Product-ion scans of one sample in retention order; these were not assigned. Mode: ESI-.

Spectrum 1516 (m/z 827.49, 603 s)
masses = [301.22,247.17,302.22,248.17,537.31,253.09,483.26];
heights = [1.000,0.666,0.167,0.107,0.091,0.071,0.043];

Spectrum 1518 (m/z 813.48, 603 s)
masses = [301.22,247.17,302.22,813.48,537.31,248.17,483.27,538.32,484.26];
heights = [1.000,0.700,0.218,0.136,0.128,0.115,0.043,0.042,0.040];

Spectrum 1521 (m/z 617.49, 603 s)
masses = [601.45,531.37,363.18,283.26,284.27,617.48,602.45,364.18,285.27,532.38,365.18,617.45,255.23,534.37,533.37,603.45,511.61];
heights = [1.000,0.912,0.873,0.871,0.675,0.392,0.387,0.256,0.179,0.179,0.146,0.141,0.136,0.129,0.124,0.112,0.096];

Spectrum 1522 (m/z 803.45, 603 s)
masses = [803.45,281.25,275.20];
heights = [1.000,0.145,0.129];

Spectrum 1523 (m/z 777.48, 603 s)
masses = [247.17,251.20,249.19,487.29,248.17,252.21,235.08,718.51,253.09,483.26,217.14];
heights = [1.000,0.969,0.199,0.171,0.156,0.138,0.111,0.079,0.074,0.064,0.051];

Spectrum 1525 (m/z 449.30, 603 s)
masses = [363.18,433.26,364.18,434.27,365.19,434.26,433.24,363.42];
heights = [1.000,0.403,0.229,0.127,0.121,0.089,0.083,0.065];

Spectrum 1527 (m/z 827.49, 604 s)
masses = [301.22,247.17,302.22,537.31,248.17,253.09,483.26,538.31];
heights = [1.000,0.791,0.234,0.134,0.116,0.061,0.049,0.042];

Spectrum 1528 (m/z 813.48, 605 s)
masses = [301.22,247.17,302.22,813.48,537.31,248.17,253.10,538.31,483.26];
heights = [1.000,0.692,0.187,0.114,0.110,0.079,0.078,0.062,0.041];

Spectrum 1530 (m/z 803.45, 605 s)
masses = [803.45,126.91,100.89];
heights = [1.000,0.272,0.143];

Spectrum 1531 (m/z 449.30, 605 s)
masses = [363.18,433.26,434.26,364.19,435.27,405.28,283.27,363.22];
heights = [1.000,0.556,0.166,0.160,0.106,0.080,0.067,0.061];

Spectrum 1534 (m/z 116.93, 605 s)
masses = [116.93,100.93];
heights = [1.000,0.815];

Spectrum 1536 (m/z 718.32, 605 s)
masses = [312.29,313.30,251.20,179.05];
heights = [1.000,0.220,0.155,0.129];

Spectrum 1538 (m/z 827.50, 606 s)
masses = [301.22,247.17,302.22,248.17,537.31,253.09,483.26];
heights = [1.000,0.676,0.194,0.077,0.074,0.051,0.041];

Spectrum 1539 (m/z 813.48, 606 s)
masses = [301.22,247.17,537.31,302.22,253.09,248.17,813.47,126.91,538.31,484.26,483.26,483.26,302.21];
heights = [1.000,0.675,0.189,0.179,0.119,0.116,0.094,0.060,0.060,0.056,0.053,0.048,0.043];

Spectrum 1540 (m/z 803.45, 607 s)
masses = [803.45,126.90,404.92,239.06,803.49,130.94,803.21];
heights = [1.000,0.365,0.333,0.323,0.222,0.212,0.196];

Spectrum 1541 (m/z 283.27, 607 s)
masses = [283.26,282.25];
heights = [1.000,0.007];

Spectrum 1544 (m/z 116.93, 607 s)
masses = [116.93,100.92];
heights = [1.000,0.281];

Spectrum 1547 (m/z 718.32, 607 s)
masses = [312.29,284.29,328.29,313.30,313.29,718.52,329.29,302.30];
heights = [1.000,0.218,0.216,0.135,0.130,0.130,0.104,0.095];

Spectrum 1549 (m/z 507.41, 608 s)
masses = [363.18];
heights = [1.000];

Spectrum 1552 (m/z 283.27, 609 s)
masses = [283.26,253.25];
heights = [1.000,0.007];

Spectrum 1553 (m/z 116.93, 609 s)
masses = [116.93,100.93];
heights = [1.000,0.426];

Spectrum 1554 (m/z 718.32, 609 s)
masses = [312.29,235.06,313.30,256.24,328.28,598.28,312.99];
heights = [1.000,0.115,0.111,0.088,0.082,0.075,0.071];

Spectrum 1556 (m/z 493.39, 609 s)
masses = [433.26,363.19,100.93];
heights = [1.000,0.750,0.135];

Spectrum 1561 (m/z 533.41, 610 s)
masses = [473.38,474.39,475.39,533.35];
heights = [1.000,0.414,0.074,0.044];

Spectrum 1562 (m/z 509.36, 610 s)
masses = [363.18,509.26];
heights = [1.000,0.739];

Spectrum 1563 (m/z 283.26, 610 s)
masses = [283.26,281.25];
heights = [1.000,0.012];

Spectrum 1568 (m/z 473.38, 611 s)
masses = [473.38,387.27,219.09,457.36,309.28,388.27,458.36];
heights = [1.000,0.144,0.135,0.135,0.115,0.106,0.082];

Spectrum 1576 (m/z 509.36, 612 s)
masses = [126.90];
heights = [1.000];

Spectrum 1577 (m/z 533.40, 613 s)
masses = [473.38,474.39,475.38];
heights = [1.000,0.313,0.079];

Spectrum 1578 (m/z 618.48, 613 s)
masses = [363.18,601.45,531.37,602.45,365.19,364.18,533.38,532.37,618.49,603.45,381.19,603.43,176.24,576.82];
heights = [1.000,0.995,0.893,0.466,0.290,0.285,0.285,0.254,0.224,0.183,0.122,0.122,0.107,0.097];

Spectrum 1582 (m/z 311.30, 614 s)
masses = [311.30,310.28,310.27];
heights = [1.000,0.052,0.041];

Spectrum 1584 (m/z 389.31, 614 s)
masses = [329.29,389.30,330.29];
heights = [1.000,0.800,0.360];

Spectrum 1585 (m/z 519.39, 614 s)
masses = [473.38,474.39,475.38,387.27,126.90];
heights = [1.000,0.276,0.071,0.054,0.048];

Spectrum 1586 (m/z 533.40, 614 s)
masses = [473.38,474.39,475.39];
heights = [1.000,0.389,0.078];

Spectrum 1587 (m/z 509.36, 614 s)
masses = [363.18,126.91,433.26,449.30];
heights = [1.000,0.753,0.580,0.556];

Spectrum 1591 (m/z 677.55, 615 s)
masses = [126.91,677.45];
heights = [1.000,0.475];

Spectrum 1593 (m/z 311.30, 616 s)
masses = [311.30,311.33,130.60];
heights = [1.000,0.026,0.014];

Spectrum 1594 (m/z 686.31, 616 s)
masses = [641.57,642.57,312.29,254.24,533.35];
heights = [1.000,0.227,0.077,0.043,0.042];

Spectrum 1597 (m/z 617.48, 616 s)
masses = [363.19,531.37,601.45,602.45,283.26,364.19,617.47,532.38,285.27,365.18,381.20,603.45,284.27,311.29,533.38];
heights = [1.000,0.980,0.723,0.490,0.453,0.434,0.399,0.370,0.328,0.186,0.162,0.140,0.127,0.118,0.091];

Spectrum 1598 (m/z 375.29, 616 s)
masses = [329.29];
heights = [1.000];

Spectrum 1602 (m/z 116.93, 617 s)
masses = [116.93,100.93];
heights = [1.000,0.542];

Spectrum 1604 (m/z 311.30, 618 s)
masses = [311.29,126.90];
heights = [1.000,0.029];

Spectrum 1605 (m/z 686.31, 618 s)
masses = [641.57,642.58,312.29];
heights = [1.000,0.351,0.096];

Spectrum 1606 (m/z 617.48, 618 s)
masses = [531.37,363.18,601.45,283.27,617.48,602.45,284.27,364.19,532.38,346.67,311.29,365.19,330.88,289.17,604.67,261.00,306.20,440.61,281.24,533.38];
heights = [1.000,0.985,0.639,0.571,0.498,0.485,0.390,0.359,0.251,0.223,0.147,0.121,0.087,0.084,0.084,0.082,0.082,0.082,0.080,0.080];

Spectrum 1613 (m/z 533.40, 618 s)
masses = [473.38,474.39,475.38,533.35];
heights = [1.000,0.377,0.081,0.046];

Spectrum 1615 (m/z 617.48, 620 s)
masses = [363.18,531.37,601.45,532.38,602.46,617.48,284.27,283.26,364.19,533.37,602.44,285.25,126.90,311.29,617.43,285.27,603.45,226.33,363.43,615.59];
heights = [1.000,0.738,0.513,0.387,0.375,0.306,0.294,0.238,0.225,0.191,0.162,0.127,0.122,0.122,0.086,0.077,0.077,0.074,0.067,0.064];

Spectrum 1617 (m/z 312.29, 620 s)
masses = [312.30,221.07];
heights = [1.000,0.335];

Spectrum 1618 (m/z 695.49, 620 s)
masses = [628.31];
heights = [1.000];

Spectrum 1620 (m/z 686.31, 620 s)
masses = [641.57,642.57,476.27,312.28,312.28,357.29,641.22,134.89];
heights = [1.000,0.370,0.057,0.056,0.056,0.044,0.042,0.040];

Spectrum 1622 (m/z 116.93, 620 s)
masses = [116.93,100.93];
heights = [1.000,0.341];

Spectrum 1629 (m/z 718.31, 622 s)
masses = [312.29,313.30,514.27,716.60,312.26];
heights = [1.000,0.203,0.088,0.078,0.043];

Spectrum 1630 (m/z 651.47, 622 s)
masses = [117.93,126.90,283.26];
heights = [1.000,1.000,0.755];

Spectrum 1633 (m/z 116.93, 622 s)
masses = [116.93,100.93];
heights = [1.000,0.244];

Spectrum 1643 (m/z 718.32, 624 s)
masses = [312.29,313.29,417.90,314.29,255.23,718.61];
heights = [1.000,0.056,0.056,0.055,0.054,0.054];

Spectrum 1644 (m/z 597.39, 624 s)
masses = [533.35,534.35,535.34,533.37,531.37,162.10,297.35,536.33,597.49,155.07];
heights = [1.000,0.493,0.259,0.188,0.174,0.131,0.131,0.131,0.111,0.105];

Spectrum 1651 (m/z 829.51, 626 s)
masses = [301.22,249.19,302.22,537.31,247.17,250.19,785.67,538.31,485.28,769.49];
heights = [1.000,0.619,0.204,0.103,0.068,0.067,0.052,0.052,0.044,0.043];

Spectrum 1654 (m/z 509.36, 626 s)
masses = [509.26,363.18];
heights = [1.000,0.704];

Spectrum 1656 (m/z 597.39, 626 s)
masses = [533.35,534.36,535.35,536.35,537.35,163.10,463.28,260.09,297.19];
heights = [1.000,0.560,0.256,0.233,0.181,0.146,0.142,0.123,0.123];

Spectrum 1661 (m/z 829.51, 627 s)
masses = [301.22,249.19,302.22,537.31,250.19,538.31,485.28,253.09];
heights = [1.000,0.634,0.198,0.115,0.079,0.056,0.049,0.047];

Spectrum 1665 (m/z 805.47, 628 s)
masses = [805.47,126.91,315.20,161.10,276.02];
heights = [1.000,0.236,0.104,0.093,0.093];

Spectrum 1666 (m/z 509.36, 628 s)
masses = [509.26,272.23];
heights = [1.000,0.613];

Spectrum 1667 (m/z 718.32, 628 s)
masses = [312.29,313.29,718.62];
heights = [1.000,0.129,0.067];

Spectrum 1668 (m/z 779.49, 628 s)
masses = [251.20,249.19,126.91,252.21,702.54,701.54,487.29,719.46,250.19,721.49,703.55,617.48,779.50];
heights = [1.000,0.831,0.219,0.181,0.142,0.128,0.116,0.098,0.093,0.091,0.081,0.077,0.077];

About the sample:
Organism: Asparagopsis taxiformis
MS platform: Bruker timsTOF
Preparation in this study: Freeze-dried biomass extracted with DCM:MeOH 2:1, fractionated by VLC (B', D', F', H', I'); Kinetex C18 reversed phase, water/acetonitrile with formic acid gradient, timsTOF Pro 2, negative ESI, DDA.
Time: Winter
Sampling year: 2021
Material: gametophyte thalli
Sample: temp: 20
Dataset: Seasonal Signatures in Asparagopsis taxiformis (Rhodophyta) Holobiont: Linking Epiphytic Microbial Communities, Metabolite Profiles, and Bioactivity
